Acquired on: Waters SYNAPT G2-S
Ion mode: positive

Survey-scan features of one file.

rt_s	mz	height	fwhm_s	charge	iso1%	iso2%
736	126.067	2.1e2	52	-	-	-
736	179.154	1.9e2	24	-	-	-
740	125.108	2.2e3	219	-	-	-
740	148.087	1.2e3	188	-	-	-
740	356.191	4.1e2	104	-	-	-
740	646.756	3.4e2	48	-	-	-
740	258.139	3.0e2	64	-	-	-
740	350.269	2.8e2	36	-	-	-
740	255.977	2.7e2	44	-	-	-
740	688.739	2.3e2	56	-	-	-
743	175.132	7.1e2	52	-	-	-
743	220.112	5.6e2	36	-	-	-
743	363.105	2.6e2	35	-	-	-
743	104.071	2.5e2	39	-	-	-
743	200.863	2.3e2	28	-	-	-
748	164.118	7.6e2	136	-	-	-
748	802.804	4.5e2	21	-	-	-
748	609.257	4.4e2	33	-	-	-
748	430.389	4.0e2	100	-	-	-
751	174.128	1.3e3	244	-	-	-
751	354.285	1.0e3	115	-	-	-
751	297.239	4.6e2	79	-	-	-
751	152.082	4.0e2	209	-	-	-
751	175.123	3.8e2	67	-	-	-
751	373.221	3.6e2	33	-	-	-
751	612.178	3.4e2	21	-	-	-
751	520.818	3.3e2	179	-	-	-
751	178.097	3.1e2	72	-	-	-
751	172.111	3.0e2	64	-	-	-
751	587.251	2.9e2	36	-	-	-
751	463.865	2.8e2	51	-	-	-
751	402.817	2.4e2	31	-	-	-
751	261.074	2.3e2	107	-	-	-
756	130.066	6.3e2	61	-	-	-
756	180.113	5.0e2	79	-	-	-
756	808.742	4.5e2	36	-	-	-
756	562.795	4.2e2	84	-	-	-
756	845.701	3.2e2	24	-	-	-
756	556.643	2.7e2	16	-	-	-
756	150.092	2.6e2	48	-	-	-
756	616.808	2.4e2	24	-	-	-
756	166.951	2.3e2	61	-	-	-
759	273.167	2.0e3	241	-	-	-
759	123.092	1.8e3	236	-	-	-
759	750.780	6.8e2	52	-	-	-
759	280.096	6.4e2	92	-	-	-
759	174.083	5.1e2	68	-	-	-
759	164.144	4.0e2	136	-	-	-
759	277.105	3.9e2	191	-	-	-
759	165.138	3.6e2	44	-	-	-
759	480.834	3.4e2	84	-	-	-
759	441.299	3.1e2	25	-	-	-
759	228.231	3.0e2	40	-	-	-
759	522.817	2.8e2	31	-	-	-
759	470.804	2.2e2	23	-	-	-
764	233.078	8.6e2	84	-	-	-
764	230.249	7.1e2	41	-	-	-
764	139.087	5.9e2	99	-	-	-
764	509.202	4.2e2	76	-	-	-
764	150.977	4.1e2	191	-	-	-
764	735.421	4.1e2	15	-	-	-
764	229.104	4.0e2	51	-	-	-
764	337.234	3.2e2	48	-	-	-
764	637.245	3.1e2	79	-	-	-
764	221.074	3.0e2	33	-	-	-
764	426.828	2.8e2	52	-	-	-
764	683.797	2.7e2	40	-	-	-
764	231.136	2.7e2	71	-	-	-
764	172.153	2.5e2	25	-	-	-
768	137.108	1.1e3	203	-	-	-
768	144.081	5.6e2	53	-	-	-
768	742.358	5.2e2	28	-	-	-
768	713.405	4.3e2	20	-	-	-
768	166.134	3.8e2	44	-	-	-
768	157.084	3.0e2	23	-	-	-
768	144.102	2.8e2	44	-	-	-
768	167.094	2.7e2	80	-	-	-
768	178.159	2.4e2	23	-	-	-
768	772.866	2.2e2	23	-	-	-
768	407.132	2.1e2	23	-	-	-
771	158.097	1.0e3	104	-	-	-
771	230.247	7.7e2	40	-	-	-
771	332.333	5.7e2	28	-	-	-
771	611.183	5.6e2	60	-	-	-
771	669.379	5.5e2	23	-	-	-
771	147.092	4.9e2	44	-	-	-
771	399.178	4.6e2	20	-	-	-
771	647.365	4.5e2	20	-	-	-
771	150.128	3.9e2	35	-	-	-
771	606.780	3.6e2	79	-	-	-
771	444.244	3.3e2	48	-	-	-
771	126.103	2.6e2	36	-	-	-
771	177.103	2.4e2	44	-	-	-
771	126.086	2.3e2	43	-	-	-
771	282.278	2.3e2	44	-	-	-
771	179.155	2.0e2	20	-	-	-
776	301.160	6.0e2	28	-	-	-
776	178.135	5.6e2	99	-	-	-
776	168.114	5.4e2	84	-	-	-
776	415.155	4.2e2	16	-	-	-
